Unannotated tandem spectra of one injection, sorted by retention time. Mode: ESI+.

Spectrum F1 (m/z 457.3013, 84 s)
109.0733 27
136.0509 509
137.0545 48
153.0793 119
168.0804 999
169.0839 118
185.1084 535
186.1119 60
321.2064 501
322.2094 119

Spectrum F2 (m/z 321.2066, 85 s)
95.0559 38
108.0541 50
109.0725 47
136.0509 867
137.0549 58
153.0795 102
168.0803 999
169.0843 103
185.1083 147
321.2032 31

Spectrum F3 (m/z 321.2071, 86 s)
67.0217 41
108.0150 66
108.0519 55
136.0503 696
137.0545 116
153.0791 68
168.0804 999
169.0809 65
185.1083 142
321.2044 47

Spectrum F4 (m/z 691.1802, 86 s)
193.0248 138
198.0397 967
200.0196 249
211.0356 791
215.0674 999
216.0703 121
239.0330 332
435.1091 174
453.1230 292
691.1802 238

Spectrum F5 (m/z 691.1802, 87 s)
86.0651 127
193.0241 147
198.0393 999
200.0193 281
211.0360 842
215.0671 935
239.0321 412
435.1098 124
453.1240 234
691.1797 184

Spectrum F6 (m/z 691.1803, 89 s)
86.0651 126
193.0246 138
198.0395 999
200.0195 295
211.0356 821
215.0675 959
239.0330 376
435.1091 140
453.1235 228
691.1793 174

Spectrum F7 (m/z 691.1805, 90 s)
86.0650 138
193.0229 133
198.0395 999
200.0189 292
211.0359 915
215.0677 931
216.0706 111
239.0334 378
453.1238 225
691.1790 152

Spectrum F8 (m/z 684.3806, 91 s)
99.0146 361
164.0850 999
184.0227 109
201.0505 139
290.1266 997
291.1295 191
305.1750 113
403.2160 217
530.3206 266
623.1328 103

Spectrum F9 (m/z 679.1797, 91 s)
121.0749 496
164.0851 508
184.0229 639
201.0508 999
290.1257 605
357.0940 411
401.0880 474
585.1592 602
621.1367 577
623.1349 497

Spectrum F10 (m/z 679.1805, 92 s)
121.0747 590
164.0856 564
184.0229 744
201.0504 999
290.1255 471
357.0939 471
383.0763 440
401.0880 493
585.1590 571
621.1365 574

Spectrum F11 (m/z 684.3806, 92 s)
99.0147 345
121.0748 124
164.0851 946
184.0223 123
201.0508 150
290.1267 999
291.1299 195
403.2157 197
530.3198 223
623.1345 105

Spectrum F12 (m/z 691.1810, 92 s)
86.0652 154
193.0247 183
198.0395 967
200.0194 293
211.0356 898
215.0677 999
239.0326 411
435.1095 162
453.1226 265
691.1801 191

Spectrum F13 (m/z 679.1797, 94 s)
121.0745 571
164.0851 581
184.0227 729
201.0507 999
290.1260 455
383.0763 438
401.0876 556
585.1589 529
621.1365 505
623.1343 383

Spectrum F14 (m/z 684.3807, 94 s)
99.0145 363
121.0745 106
164.0852 909
184.0231 122
201.0510 165
290.1266 999
291.1296 182
403.2159 175
530.3211 243
623.1338 113

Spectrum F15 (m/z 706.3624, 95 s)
607.1476 37
609.1386 45
644.0083 59
665.1828 54
666.1916 37
667.1816 146
668.1880 56
703.1590 121
704.1592 59
706.3629 999

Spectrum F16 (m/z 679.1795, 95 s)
121.0746 721
164.0855 860
184.0225 792
201.0505 999
290.1263 593
383.0773 495
401.0886 625
585.1581 645
621.1381 630
623.1331 495

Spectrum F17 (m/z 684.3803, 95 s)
99.0146 319
121.0740 107
164.0850 999
201.0517 143
290.1261 954
291.1299 161
305.1741 123
403.2170 188
530.3191 248
623.1334 94

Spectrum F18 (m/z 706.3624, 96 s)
312.1097 42
417.2221 40
609.1417 60
644.0073 56
665.1850 51
667.1866 157
668.1877 52
703.1570 99
704.1597 50
706.3627 999

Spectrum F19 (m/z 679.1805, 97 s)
121.0746 493
164.0846 691
184.0226 628
201.0508 999
290.1268 494
383.0762 361
401.0891 501
585.1600 483
621.1373 463
623.1329 471

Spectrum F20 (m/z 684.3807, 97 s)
99.0146 345
121.0744 125
164.0852 999
184.0226 117
201.0510 149
290.1265 964
291.1295 191
305.1747 120
403.2159 207
530.3205 245

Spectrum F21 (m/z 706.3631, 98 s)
282.0756 62
310.0728 45
609.1343 48
644.0070 104
665.1824 92
667.1802 140
668.1826 61
703.1586 133
704.1631 47
706.3637 999

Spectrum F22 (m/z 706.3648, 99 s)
282.0774 144
437.1785 88
622.0239 87
644.0086 147
665.1835 85
667.1849 174
668.1796 107
703.1602 132
704.1588 80
706.3621 999

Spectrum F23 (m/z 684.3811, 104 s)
99.0144 160
164.0851 999
165.0875 106
262.1299 86
276.1121 43
290.1265 804
291.1293 154
403.2183 31
417.2319 141
418.2355 54

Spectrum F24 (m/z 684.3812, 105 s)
99.0144 228
164.0850 999
165.0882 122
248.1147 30
262.1295 97
263.1341 22
290.1264 751
291.1296 138
417.2324 137
418.2354 44

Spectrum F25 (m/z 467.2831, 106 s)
119.0620 16
329.1710 40
331.1881 67
332.1904 17
345.2052 173
346.2084 32
371.1252 18
414.2703 14
465.2653 14
467.2837 999

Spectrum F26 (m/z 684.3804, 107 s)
99.0147 194
164.0851 999
165.0890 129
262.1297 96
290.1265 775
291.1299 126
417.2312 135
418.2364 33

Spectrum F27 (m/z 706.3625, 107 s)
310.0747 10
312.1094 52
313.1122 11
417.2231 43
437.1745 12
524.3020 29
542.2328 15
608.3196 11
644.0096 42
706.3625 999

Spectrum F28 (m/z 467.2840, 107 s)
105.0399 30
164.0848 17
329.1762 50
330.1805 22
331.1888 115
345.2062 119
346.2113 17
382.2412 18
465.2761 21
467.2835 999

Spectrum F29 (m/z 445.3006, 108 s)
136.0508 566
153.0798 86
168.0808 999
169.0838 179
185.1080 620
307.1884 104
309.2043 224
310.2123 49
323.2207 131
324.2226 51

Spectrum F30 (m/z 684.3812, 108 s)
99.0147 205
164.0850 999
165.0886 102
262.1296 91
263.1326 20
290.1262 724
291.1296 131
417.2328 129
418.2359 29

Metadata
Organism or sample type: Moorena bouillonii
Acquired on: impact HD
Material: cyanobacterial biomass
Setting: Guam
Latitude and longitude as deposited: 13.44 N, 144.64 E
Extract: dichloromethane-methanol (2:1)
Shrimp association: shrimp
Title: Moorena bouillonii extracts
MassIVE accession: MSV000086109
